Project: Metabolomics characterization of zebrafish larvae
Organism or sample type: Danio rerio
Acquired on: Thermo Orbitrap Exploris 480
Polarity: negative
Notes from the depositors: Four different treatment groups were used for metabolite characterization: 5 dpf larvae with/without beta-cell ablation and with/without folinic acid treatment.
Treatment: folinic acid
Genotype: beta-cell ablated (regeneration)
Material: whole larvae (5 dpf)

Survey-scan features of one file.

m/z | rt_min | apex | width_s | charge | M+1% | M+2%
88.004 | 4.01 | 3.7e5 | 14 | - | - | -
153.086 | 4.01 | 3.5e5 | 45 | - | - | -
273.128 | 4.01 | 3.3e5 | 12 | - | - | -
186.114 | 4.01 | 3.2e5 | 18 | 1 | 9 | -
210.044 | 4.01 | 3.0e5 | 10 | - | - | -
277.096 | 4.01 | 2.6e5 | 24 | 1 | 17 | 59
475.172 | 4.01 | 8.1e4 | 7 | - | - | -
341.051 | 4.01 | 7.9e4 | 12 | - | - | -
237.079 | 4.01 | 6.5e4 | 12 | - | - | -
438.104 | 4.01 | 6.2e4 | 7 | - | - | -
505.183 | 4.01 | 6.1e4 | 5 | - | - | -
112.015 | 4.01 | 5.7e4 | 18 | - | - | -
276.055 | 4.01 | 5.5e4 | 4 | - | - | -
155.866 | 4.04 | 8.9e4 | 12 | - | - | -
166.103 | 4.05 | 5.9e5 | 15 | - | - | -
166.051 | 4.05 | 2.8e5 | 14 | - | - | -
162.023 | 4.05 | 2.5e5 | 16 | - | - | -
893.544 | 4.05 | 2.3e5 | 16 | 1 | 60 | -
117.046 | 4.05 | 1.9e5 | 26 | - | - | -
115.040 | 4.05 | 1.7e5 | 17 | - | - | -
153.869 | 4.05 | 1.3e5 | 13 | - | - | -
896.545 | 4.05 | 1.1e5 | 16 | - | - | -
280.037 | 4.05 | 9.7e4 | 9 | - | - | -
103.015 | 4.05 | 8.1e4 | 6 | - | - | -
157.051 | 4.05 | 5.4e4 | 10 | - | - | -
88.004 | 4.07 | 4.0e5 | 7 | - | - | -
158.082 | 4.07 | 8.1e4 | 14 | - | - | -
438.299 | 4.07 | 5.4e4 | 9 | - | - | -
897.547 | 4.09 | 7.7e4 | 14 | - | - | -
116.929 | 4.10 | 4.8e5 | 8 | - | - | -
165.099 | 4.11 | 6.9e4 | 16 | - | - | -
260.041 | 4.13 | 5.7e4 | 28 | - | - | -
131.010 | 4.17 | 6.3e4 | 13 | - | - | -
116.929 | 4.18 | 5.4e5 | 19 | - | - | -
101.024 | 4.18 | 3.7e5 | 18 | - | - | -
227.067 | 4.19 | 1.3e5 | 17 | 1 | 18 | -
103.015 | 4.19 | 8.1e4 | 55 | - | - | -
869.544 | 4.19 | 7.1e4 | 18 | - | - | -
193.086 | 4.21 | 3.2e5 | 19 | - | - | -
221.039 | 4.21 | 1.9e5 | 88 | 1 | 15 | -
